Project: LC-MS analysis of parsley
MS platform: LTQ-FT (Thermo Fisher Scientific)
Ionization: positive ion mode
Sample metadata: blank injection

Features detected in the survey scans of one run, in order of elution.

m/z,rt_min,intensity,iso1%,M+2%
691.0544,104.96,5.3e4,-,-
1012.3062,104.96,5.3e4,89,78
394.8978,104.96,2.6e4,-,-
425.2744,104.96,2.3e4,-,-
995.5575,104.96,2.2e4,-,-
457.3501,104.96,2.1e4,-,-
614.2756,104.99,6.5e4,-,-
552.8501,104.99,5.7e4,-,-
502.6021,104.99,2.9e4,-,-
789.7740,104.99,2.9e4,-,-
563.8351,104.99,2.9e4,-,-
789.7908,104.99,2.2e4,-,-
371.1012,105.10,3.7e4,-,-
354.3186,105.13,3.6e4,-,-
614.3007,105.13,3.1e4,-,-
552.8718,105.13,3.0e4,-,-
691.0864,105.13,2.7e4,-,-
552.8577,105.16,2.1e4,-,-
